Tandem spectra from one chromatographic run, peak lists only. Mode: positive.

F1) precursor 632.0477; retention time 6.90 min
-----
(630.4118,9)
(629.4081,21)
(495.2401,18)
(451.2198,26)
(407.1940,20)
(373.2182,10)
(363.1696,9)
(356.2126,9)
(355.2081,40)
(338.2013,14)
(337.1974,100)
(337.0939,9)
(319.1887,18)
(303.2219,14)
(291.2259,22)
(248.2032,9)
(247.2008,39)
(188.0973,10)
(177.1083,43)
(166.0880,15)
(165.0871,18)
(155.0970,10)
(149.0929,9)
(147.0759,18)
(146.0910,15)
(144.0738,14)
(133.0832,92)
(131.0659,8)
(124.0790,26)
(121.0620,39)
(102.0655,22)
(89.0584,66)
(87.0424,9)
(85.0994,9)
(73.0284,10)
(71.0866,9)
-----

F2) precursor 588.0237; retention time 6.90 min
-----
(585.3846,13)
(539.2711,7)
(495.2474,16)
(451.2224,22)
(407.1943,17)
(363.1695,9)
(291.2241,21)
(248.2037,6)
(247.2003,43)
(243.2800,7)
(242.2795,13)
(221.1345,13)
(177.1077,39)
(166.0871,13)
(165.0884,21)
(155.0968,8)
(149.0926,8)
(147.0761,16)
(146.0917,13)
(144.0737,13)
(135.0782,7)
(134.0870,7)
(133.0833,100)
(131.0671,9)
(124.0785,26)
(122.0653,6)
(121.0629,50)
(117.0887,6)
(102.0657,22)
(89.0587,71)
(87.0433,13)
(85.1004,11)
(80.0537,12)
(73.0283,10)
-----

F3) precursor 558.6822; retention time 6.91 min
-----
(543.4737,56)
(525.4627,20)
(495.2519,16)
(463.3738,25)
(451.2269,28)
(449.3608,42)
(435.3441,21)
(433.4005,30)
(431.3859,20)
(431.3495,17)
(419.3859,43)
(407.2018,22)
(405.3707,34)
(321.2755,34)
(307.2606,45)
(293.2451,30)
(291.2290,22)
(279.2304,17)
(247.2041,36)
(195.1365,16)
(177.1114,49)
(165.0895,23)
(163.1097,16)
(149.0953,16)
(147.0790,18)
(135.1156,20)
(133.0851,100)
(124.0800,26)
(123.1165,18)
(121.0641,75)
(109.1007,25)
(102.0676,20)
(95.0854,32)
(89.0600,79)
(81.0703,22)
(80.0553,16)
-----

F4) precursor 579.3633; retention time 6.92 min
-----
(577.3723,15)
(495.2558,23)
(452.2293,8)
(451.2254,26)
(408.2031,7)
(407.2014,23)
(393.2104,7)
(363.1747,11)
(291.2275,22)
(248.2052,10)
(247.2031,50)
(242.2820,11)
(221.1372,14)
(188.1018,7)
(177.1106,48)
(166.0897,12)
(165.0895,22)
(163.1110,9)
(147.0792,18)
(146.0932,15)
(144.0762,27)
(134.0885,10)
(133.0853,100)
(124.0805,17)
(121.0637,56)
(102.0670,22)
(89.0597,74)
(87.0451,10)
(85.1025,11)
(80.0556,7)
(73.0294,13)
(71.0870,7)
-----

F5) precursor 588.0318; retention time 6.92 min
-----
(585.3924,14)
(539.2776,7)
(495.2533,17)
(451.2261,26)
(407.2018,25)
(363.1768,11)
(291.2293,28)
(248.2068,8)
(247.2043,38)
(242.2827,15)
(221.1343,8)
(188.1004,8)
(177.1104,45)
(175.0966,8)
(166.0923,7)
(165.0896,23)
(155.0981,9)
(149.0956,11)
(147.0787,17)
(146.0932,10)
(144.0762,15)
(135.0808,8)
(133.0851,100)
(131.0694,7)
(124.0801,29)
(121.0638,56)
(102.0676,28)
(89.0603,77)
(87.0448,12)
(85.1024,11)
(80.0556,12)
(73.0292,12)
-----

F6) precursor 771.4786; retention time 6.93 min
-----
(769.9608,7)
(769.4603,20)
(768.9537,42)
(768.4480,40)
(495.2530,9)
(451.2255,12)
(407.2004,10)
(292.2332,10)
(291.2288,40)
(273.2185,6)
(248.2073,9)
(247.2037,49)
(221.1375,13)
(210.1173,7)
(209.1155,6)
(188.1025,9)
(177.1110,50)
(175.0952,7)
(166.0898,15)
(165.0905,16)
(155.0993,14)
(149.0941,5)
(147.0797,13)
(146.0932,12)
(144.0766,15)
(134.0878,6)
(133.0854,100)
(131.0694,8)
(124.0802,21)
(121.0644,21)
(117.0906,7)
(102.0676,13)
(89.0599,40)
(87.0446,11)
(85.1018,6)
(80.0553,5)
-----

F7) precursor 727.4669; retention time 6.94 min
-----
(725.9434,5)
(725.4401,21)
(724.9363,34)
(724.4358,44)
(495.2616,7)
(451.2348,9)
(407.2075,9)
(292.2390,9)
(291.2344,41)
(248.2104,10)
(247.2077,53)
(221.1408,13)
(209.1188,6)
(188.1047,5)
(177.1142,45)
(175.0989,7)
(166.0919,11)
(165.0926,21)
(155.1007,13)
(149.0965,8)
(147.0817,14)
(146.0956,15)
(144.0787,12)
(134.0904,8)
(133.0874,100)
(131.0706,7)
(124.0825,22)
(121.0663,27)
(117.0931,5)
(102.0687,15)
(89.0617,54)
(87.0457,13)
(85.1032,9)
(80.0564,7)
(73.0311,5)
(71.0884,5)
-----

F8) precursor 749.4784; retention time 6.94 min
-----
(747.9575,9)
(747.4551,24)
(746.9510,41)
(746.4479,55)
(495.2614,7)
(451.2346,12)
(407.2079,11)
(292.2377,11)
(291.2343,45)
(273.2240,5)
(248.2116,10)
(247.2075,52)
(221.1401,13)
(209.1198,5)
(199.1270,5)
(188.1053,8)
(177.1141,51)
(175.0985,9)
(166.0924,15)
(165.0925,20)
(155.1009,14)
(149.0965,8)
(147.0817,12)
(146.0952,13)
(144.0784,15)
(134.0907,8)
(133.0873,100)
(131.0721,9)
(124.0823,20)
(121.0660,26)
(117.0920,6)
(102.0696,19)
(89.0614,47)
(87.0455,11)
(85.1029,7)
(80.0569,7)
-----

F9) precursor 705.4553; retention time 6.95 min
-----
(703.9272,7)
(703.4254,22)
(702.9229,43)
(702.4213,57)
(495.2599,6)
(451.2349,8)
(407.2076,8)
(365.1392,24)
(292.2368,9)
(291.2345,44)
(273.2231,5)
(248.2119,12)
(247.2076,55)
(221.1400,11)
(209.1186,7)
(199.1263,6)
(177.1135,47)
(175.0983,7)
(166.0924,10)
(165.0927,21)
(163.1136,5)
(155.1010,18)
(149.0963,9)
(147.0818,16)
(146.0956,16)
(144.0783,14)
(134.0916,7)
(133.0873,100)
(131.0716,8)
(124.0825,26)
(121.0662,34)
(102.0694,23)
(89.0614,50)
(87.0463,11)
(85.1028,8)
(80.0568,8)
-----

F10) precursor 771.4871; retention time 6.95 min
-----
(769.9693,11)
(769.4695,28)
(768.9652,52)
(768.4614,56)
(495.2599,9)
(451.2353,13)
(407.2073,12)
(363.1810,6)
(292.2380,11)
(291.2345,44)
(273.2238,6)
(248.2117,8)
(247.2075,51)
(221.1403,15)
(210.1186,6)
(199.1256,7)
(188.1052,11)
(177.1142,48)
(175.0981,8)
(166.0925,17)
(165.0919,19)
(155.1009,10)
(149.0963,7)
(147.0820,13)
(146.0959,12)
(144.0791,19)
(134.0911,7)
(133.0871,100)
(131.0712,10)
(124.0821,19)
(121.0664,23)
(117.0924,6)
(102.0695,15)
(89.0615,48)
(87.0462,10)
(85.1029,6)
-----

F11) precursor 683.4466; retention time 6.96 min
-----
(681.9188,8)
(681.4166,25)
(680.9143,46)
(680.4122,72)
(495.2646,7)
(451.2377,11)
(407.2105,9)
(292.2389,8)
(291.2363,37)
(248.2128,11)
(247.2095,59)
(221.1422,10)
(209.1214,7)
(188.1064,6)
(177.1152,46)
(175.0994,6)
(166.0936,11)
(165.0939,22)
(163.1146,6)
(155.1021,14)
(149.0977,7)
(147.0829,17)
(146.0965,12)
(144.0800,10)
(134.0917,7)
(133.0884,100)
(131.0723,8)
(124.0833,23)
(121.0670,39)
(117.0929,6)
(102.0701,26)
(89.0619,62)
(87.0464,13)
(85.1038,10)
(80.0573,8)
(71.0884,6)
-----

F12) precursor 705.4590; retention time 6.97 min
-----
(703.9299,10)
(703.4318,30)
(702.9291,60)
(702.4251,79)
(495.2621,7)
(451.2379,14)
(407.2096,9)
(365.1423,14)
(292.2403,10)
(291.2369,41)
(273.2267,6)
(248.2123,12)
(247.2096,58)
(221.1418,11)
(209.1196,6)
(188.1065,8)
(177.1152,48)
(175.1000,8)
(166.0937,12)
(165.0941,24)
(155.1019,14)
(149.0985,9)
(147.0835,16)
(146.0965,14)
(144.0797,14)
(134.0919,6)
(133.0883,100)
(131.0726,8)
(124.0830,26)
(121.0671,31)
(117.0929,5)
(102.0702,17)
(89.0622,51)
(87.0461,12)
(85.1040,6)
(80.0572,6)
-----

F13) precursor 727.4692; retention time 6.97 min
-----
(725.9443,10)
(725.4461,27)
(724.9415,55)
(724.4394,62)
(495.2645,7)
(451.2373,10)
(407.2094,10)
(292.2397,9)
(291.2364,39)
(273.2260,6)
(248.2131,9)
(247.2094,46)
(221.1415,12)
(209.1208,5)
(188.1067,7)
(177.1149,43)
(175.0992,7)
(166.0929,15)
(165.0935,18)
(163.1150,5)
(155.1020,15)
(149.0986,8)
(147.0825,14)
(146.0959,10)
(144.0801,16)
(134.0916,6)
(133.0882,100)
(131.0720,8)
(124.0827,20)
(121.0670,26)
(117.0934,6)
(102.0699,14)
(89.0622,44)
(87.0471,10)
(85.1037,8)
(80.0572,5)
-----

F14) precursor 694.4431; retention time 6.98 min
-----
(691.4120,10)
(669.3895,8)
(539.2905,9)
(496.2655,8)
(495.2635,31)
(452.2418,12)
(451.2369,40)
(408.2145,9)
(407.2104,36)
(363.1839,14)
(292.2389,12)
(291.2370,55)
(273.2246,9)
(248.2121,15)
(247.2092,75)
(242.2882,8)
(221.1420,18)
(218.1259,8)
(209.1197,8)
(188.1063,15)
(177.1149,56)
(175.0993,11)
(166.0935,24)
(165.0939,17)
(163.1133,7)
(155.1019,7)
(149.0987,12)
(147.0825,19)
(144.0792,31)
(134.0916,10)
(133.0885,100)
(131.0722,9)
(121.0676,31)
(89.0621,62)
(87.0468,11)
(85.1037,12)
-----

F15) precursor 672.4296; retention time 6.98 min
-----
(669.3946,8)
(539.2924,8)
(496.2692,7)
(495.2625,24)
(452.2411,9)
(451.2368,35)
(408.2134,9)
(407.2103,30)
(363.1835,13)
(292.2405,10)
(291.2370,45)
(273.2252,6)
(248.2130,10)
(247.2093,55)
(241.2198,9)
(221.1418,15)
(191.1100,5)
(188.1076,8)
(178.1182,6)
(177.1149,50)
(175.0988,6)
(166.0939,17)
(165.0932,13)
(163.1132,6)
(149.0981,7)
(147.0829,15)
(144.0799,22)
(134.0910,6)
(133.0881,100)
(131.0718,7)
(124.0821,6)
(121.0669,21)
(117.0932,7)
(89.0621,64)
(87.0466,10)
(85.1030,12)
-----

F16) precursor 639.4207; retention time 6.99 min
-----
(637.8918,8)
(637.3893,31)
(636.8884,62)
(636.3870,96)
(451.2383,10)
(407.2131,8)
(292.2399,7)
(291.2379,29)
(248.2132,10)
(247.2101,57)
(221.1432,9)
(188.1074,7)
(177.1154,39)
(166.0941,9)
(165.0941,22)
(157.1257,33)
(155.1020,13)
(149.0984,11)
(147.0831,18)
(146.0970,12)
(144.0802,10)
(134.0914,6)
(133.0886,100)
(131.0728,7)
(124.0834,20)
(121.0675,47)
(117.0931,8)
(115.0780,11)
(102.0704,20)
(99.0826,10)
(89.0624,64)
(87.0468,11)
(85.1039,9)
(80.0573,9)
(73.0318,7)
(71.0891,6)
-----

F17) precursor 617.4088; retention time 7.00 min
-----
(615.8776,9)
(615.3773,32)
(614.8755,61)
(614.3741,100)
(558.0292,13)
(540.0156,38)
(477.9967,14)
(476.0041,9)
(455.9944,8)
(451.2385,10)
(407.2100,7)
(393.9774,7)
(292.2414,8)
(291.2376,36)
(248.2136,11)
(247.2098,57)
(221.1422,8)
(177.1157,41)
(166.0942,9)
(165.0939,24)
(163.1138,7)
(155.1019,11)
(149.0983,9)
(147.0831,16)
(146.0965,11)
(144.0807,9)
(135.0835,7)
(133.0887,96)
(124.0831,24)
(121.0672,54)
(102.0700,20)
(89.0622,51)
(87.0471,10)
(85.1042,9)
(80.0575,7)
(73.0319,8)
-----

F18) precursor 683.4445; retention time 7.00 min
-----
(681.9203,9)
(681.4192,30)
(680.9163,62)
(680.4139,86)
(495.2667,6)
(451.2381,12)
(407.2101,10)
(341.2726,5)
(292.2424,6)
(291.2375,37)
(248.2141,9)
(247.2102,52)
(221.1433,11)
(209.1219,6)
(188.1061,8)
(177.1158,48)
(175.1001,7)
(166.0936,14)
(165.0941,18)
(163.1144,6)
(155.1028,12)
(149.0982,12)
(147.0832,17)
(146.0971,12)
(144.0796,15)
(135.0846,6)
(134.0916,5)
(133.0886,100)
(131.0724,7)
(124.0833,20)
(121.0672,36)
(117.0932,5)
(102.0705,16)
(89.0622,50)
(87.0469,13)
(85.1047,7)
-----

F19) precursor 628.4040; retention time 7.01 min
-----
(625.3793,8)
(539.2960,10)
(496.2713,8)
(495.2663,27)
(452.2425,8)
(451.2390,34)
(408.2172,5)
(407.2115,26)
(363.1838,11)
(292.2414,8)
(291.2372,39)
(248.2146,13)
(247.2107,51)
(241.2203,17)
(221.1416,12)
(218.1266,5)
(188.1078,8)
(178.1193,5)
(177.1159,47)
(175.1000,9)
(166.0935,18)
(165.0946,13)
(149.0985,9)
(147.0829,17)
(144.0805,20)
(134.0920,7)
(133.0885,100)
(131.0742,8)
(121.0677,26)
(117.0941,6)
(102.0706,6)
(89.0623,62)
(87.0458,7)
(85.1034,12)
(71.0882,7)
-----

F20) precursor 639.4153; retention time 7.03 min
-----
(637.8877,11)
(637.3902,43)
(636.8887,65)
(636.3873,100)
(495.2665,9)
(451.2390,15)
(407.2121,14)
(363.1836,7)
(341.2733,7)
(291.2367,25)
(248.2131,12)
(247.2097,50)
(221.1423,11)
(188.1074,7)
(177.1154,44)
(166.0938,12)
(165.0940,18)
(157.1258,41)
(155.1019,12)
(149.0984,16)
(147.0837,18)
(146.0974,9)
(144.0802,19)
(135.0830,7)
(133.0886,91)
(131.0736,7)
(124.0834,17)
(121.0671,38)
(117.0940,9)
(115.0781,13)
(102.0702,21)
(99.0827,13)
(89.0624,56)
(87.0470,10)
(85.1042,8)
(80.0579,6)
-----

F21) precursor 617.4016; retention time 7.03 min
-----
(615.8777,10)
(615.3775,34)
(614.8751,62)
(614.3743,96)
(558.0285,23)
(540.0159,61)
(495.2661,10)
(477.9977,22)
(476.0032,15)
(455.9945,11)
(451.2390,10)
(415.9824,8)
(413.9872,8)
(407.2116,10)
(393.9779,12)
(331.9585,7)
(320.2341,18)
(319.2302,100)
(291.2371,24)
(248.2122,10)
(247.2094,41)
(221.1420,7)
(177.1155,31)
(166.0939,8)
(165.0938,15)
(155.1024,8)
(149.0997,9)
(147.0829,15)
(146.0972,7)
(144.0800,13)
(133.0884,63)
(124.0838,16)
(121.0675,38)
(102.0700,13)
(89.0624,41)
(87.0469,6)
-----

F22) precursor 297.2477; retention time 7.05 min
-----
(279.2355,6)
(251.2421,4)
(170.1286,8)
(169.1251,100)
(155.1459,20)
(153.1303,4)
(137.1347,6)
(135.1194,12)
(127.1143,7)
(123.1191,6)
(121.1031,7)
(119.0871,4)
(109.1037,25)
(107.0885,10)
(95.0879,38)
(93.0729,11)
(91.0565,5)
(81.0722,26)
(79.0573,8)
(67.0572,7)
-----

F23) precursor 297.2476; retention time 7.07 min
-----
(251.2418,18)
(184.1445,9)
(183.1412,100)
(169.1615,29)
(169.1253,29)
(155.1456,8)
(151.1520,4)
(141.1295,5)
(135.1192,9)
(121.1032,9)
(109.1036,19)
(107.0875,7)
(97.1042,5)
(95.0880,36)
(93.0724,8)
(81.0730,20)
(79.0562,7)
(67.0569,6)
-----

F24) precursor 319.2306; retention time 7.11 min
-----
(319.2309,100)
(304.1953,14)
(303.1888,85)
(285.1787,24)
(274.1107,5)
(273.1076,31)
(267.1690,8)
(255.0958,17)
(251.0878,5)
(225.0691,7)
(223.0526,14)
(207.0496,7)
(183.1413,7)
(174.0758,23)
(167.0255,26)
(165.0700,8)
(151.0949,5)
(151.0688,8)
(150.0701,11)
(149.0643,12)
(149.0143,34)
(137.0585,7)
(137.0153,7)
(135.1193,11)
(131.0051,34)
(121.0359,6)
(112.9930,7)
(112.0307,35)
(109.1027,7)
(106.0377,7)
(105.0376,11)
(95.0896,7)
(93.0234,6)
(89.0612,8)
(81.0748,6)
(71.0889,8)
-----

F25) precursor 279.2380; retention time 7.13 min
-----
(261.2268,10)
(189.0459,8)
(183.1431,26)
(153.1311,100)
(149.1367,21)
(149.1007,9)
(147.1172,8)
(145.1016,12)
(137.1358,8)
(135.1197,52)
(135.0846,13)
(133.1038,17)
(131.0885,23)
(123.1186,11)
(123.0817,9)
(121.1041,32)
(119.0884,18)
(117.0725,11)
(111.0842,21)
(109.1046,26)
(109.0670,9)
(107.0880,72)
(105.0730,16)
(105.0484,18)
(97.1046,16)
(97.0687,34)
(95.0883,64)
(95.0518,9)
(93.0721,80)
(91.0576,41)
(83.0889,50)
(83.0510,20)
(81.0738,40)
(79.0579,46)
(69.0743,20)
(67.0577,26)
-----

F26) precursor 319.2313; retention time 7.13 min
-----
(319.2299,37)
(317.2111,11)
(304.1987,9)
(303.1909,100)
(286.1825,6)
(285.1799,21)
(277.1038,12)
(274.1115,6)
(273.1073,11)
(267.1678,11)
(255.0951,15)
(251.0809,9)
(223.0523,27)
(217.1325,6)
(217.0793,6)
(174.0761,10)
(167.0267,35)
(165.0709,14)
(153.1315,9)
(151.0695,14)
(150.0669,20)
(149.0652,12)
(149.0163,49)
(131.0052,27)
(121.0396,9)
(112.0320,39)
(109.1048,6)
(105.0355,7)
(93.0224,15)
(90.0173,6)
(89.0618,5)
(71.0906,7)
-----

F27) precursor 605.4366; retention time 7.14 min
-----
(605.4373,100)
(603.3885,3)
(603.2253,2)
(602.8779,2)
(602.3796,3)
(602.2216,4)
(451.2444,1)
(445.3781,1)
(427.3657,1)
(409.3553,1)
(407.2074,1)
(371.2172,1)
(365.1443,2)
(319.2316,1)
(291.2345,1)
(261.1169,1)
(247.2111,1)
(221.1417,1)
(177.1165,2)
(166.0921,1)
(165.0934,1)
(144.0789,1)
(138.0951,1)
(133.0899,4)
(124.0832,1)
(123.0836,1)
(121.0674,1)
(102.0710,1)
(89.0627,3)
(87.0459,1)
(85.1041,1)
-----

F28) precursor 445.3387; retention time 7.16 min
-----
(443.3449,100)
(442.3330,23)
(427.3652,8)
(287.2078,8)
-----

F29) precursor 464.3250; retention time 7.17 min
-----
(461.2928,14)
(451.2163,12)
(433.2000,17)
(377.2003,25)
(375.2094,13)
(371.2193,13)
(353.2073,12)
(337.1707,30)
(333.1979,14)
(318.2155,14)
(289.1716,13)
(289.1408,11)
(199.0976,13)
(186.0922,25)
(177.1164,32)
(163.0807,18)
(156.0782,21)
(144.0794,11)
(133.0889,100)
(127.0392,14)
(111.1184,13)
(111.0447,17)
(97.1048,16)
(89.0628,64)
(87.0482,15)
(85.1047,21)
-----

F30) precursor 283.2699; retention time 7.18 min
-----
(247.2495,17)
(205.2004,11)
(191.1828,13)
(177.1687,33)
(167.1461,15)
(163.1526,42)
(153.1317,33)
(150.1393,10)
(149.1365,83)
(139.1158,48)
(137.1354,11)
(136.1242,12)
(135.1203,92)
(125.0994,25)
(123.1181,9)
(122.1086,9)
(121.1042,100)
(111.1191,21)
(111.0835,43)
(109.1042,46)
(108.0916,9)
(107.0888,85)
(97.1042,75)
(97.0681,65)
(96.0916,9)
(95.0885,71)
(93.0732,81)
(91.0575,16)
(85.1037,11)
(83.0888,85)
(83.0528,10)
(81.0735,56)
(79.0584,35)
(71.0884,11)
(69.0737,60)
(67.0584,10)
-----

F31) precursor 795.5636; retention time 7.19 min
-----
(795.5637,100)
(793.5471,5)
(133.0892,1)
-----

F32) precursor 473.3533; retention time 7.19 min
-----
(473.3565,100)
(471.3380,2)
(471.3086,2)
(450.7967,1)
(450.2953,2)
(427.3327,1)
(381.3226,1)
(375.2102,1)
(357.2374,1)
(339.2271,1)
(321.1275,1)
(277.1032,1)
(251.0837,2)
(239.0630,1)
(233.1649,1)
(233.0760,1)
(221.0485,3)
(196.0927,1)
(177.1169,3)
(146.0960,1)
(144.0815,1)
(134.0899,1)
(133.0892,7)
(124.0845,1)
(89.0629,5)
(85.1055,1)
(73.0332,1)
(71.0886,1)
-----

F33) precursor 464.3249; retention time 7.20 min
-----
(461.3006,9)
(437.2427,9)
(433.2072,10)
(419.2331,10)
(399.2778,10)
(377.2181,13)
(375.2076,17)
(371.2173,19)
(337.1701,25)
(333.1978,16)
(331.1768,12)
(318.2149,17)
(289.1722,14)
(283.1783,14)
(199.1020,12)
(186.0897,12)
(177.1156,54)
(163.0773,11)
(156.0810,15)
(144.0810,13)
(133.0892,87)
(121.1019,10)
(111.1209,9)
(105.0369,9)
(97.1040,23)
(95.0895,12)
(89.0626,100)
(85.1048,25)
(71.0885,14)
-----

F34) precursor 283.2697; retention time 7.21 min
-----
(247.2493,19)
(191.1823,13)
(181.1635,13)
(177.1680,24)
(167.1479,10)
(163.1516,40)
(153.1312,30)
(151.1512,7)
(149.1359,77)
(139.1142,39)
(136.1247,9)
(135.1208,92)
(125.0995,31)
(123.1203,22)
(122.1077,12)
(121.1044,100)
(111.1200,34)
(111.0837,38)
(109.1047,44)
(108.0938,10)
(107.0883,97)
(105.0702,8)
(105.0461,10)
(97.1037,53)
(97.0676,52)
(95.0886,81)
(93.0730,72)
(91.0568,8)
(85.1033,10)
(83.0889,76)
(83.0490,12)
(81.0731,62)
(79.0580,47)
(71.0892,16)
(69.0743,70)
(67.0573,16)
-----

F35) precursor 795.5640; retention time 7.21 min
-----
(795.5643,100)
(793.5477,2)
(133.0889,1)
-----

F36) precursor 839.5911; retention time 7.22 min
-----
(839.5916,100)
(837.5756,2)
(836.6420,1)
(835.6368,1)
(177.1176,1)
(133.0894,1)
(89.0624,1)
-----

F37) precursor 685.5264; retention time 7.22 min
-----
(685.5301,5)
(683.4492,30)
(315.2978,5)
(221.1431,9)
(178.1175,5)
(177.1169,41)
(134.0926,7)
(133.0891,100)
(131.0736,6)
(127.1523,6)
(117.0952,6)
(113.1355,8)
(111.1201,6)
(99.1204,4)
(89.0629,50)
(87.0475,7)
(85.1044,14)
(71.0899,4)
-----

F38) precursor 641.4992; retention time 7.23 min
-----
(639.4220,30)
(459.2902,5)
(221.1440,10)
(177.1164,44)
(163.0791,6)
(149.0642,5)
(134.0925,7)
(133.0892,100)
(127.1511,7)
(117.0948,6)
(113.1346,5)
(111.1201,4)
(99.1201,4)
(89.0629,61)
(87.0478,6)
(85.1045,18)
(71.0891,6)
-----

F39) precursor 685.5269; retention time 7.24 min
-----
(683.4512,15)
(503.3170,4)
(315.3000,5)
(265.1707,4)
(221.1435,12)
(177.1164,53)
(134.0930,6)
(133.0892,100)
(127.1514,5)
(117.0942,7)
(113.1355,6)
(99.1190,6)
(89.0628,56)
(87.0469,6)
(85.1040,11)
(71.0881,4)
-----

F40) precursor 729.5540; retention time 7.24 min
-----
(729.5551,6)
(727.4805,8)
(315.2981,6)
(271.2698,5)
(265.1714,5)
(221.1438,15)
(178.1190,5)
(177.1162,49)
(175.1006,4)
(134.0938,8)
(133.0894,100)
(131.0736,5)
(127.1520,7)
(117.0942,9)
(113.1356,8)
(99.1201,5)
(89.0630,51)
(87.0477,7)
(85.1041,11)
(71.0886,4)
-----

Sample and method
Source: Homo sapiens
Instrument: maXis
Preparation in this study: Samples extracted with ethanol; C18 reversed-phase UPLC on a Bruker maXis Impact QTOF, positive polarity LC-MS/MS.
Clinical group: healthy late preterm infant
Material: feces
Method: C18 RP-UPLC maXis Impact positive mode
MassIVE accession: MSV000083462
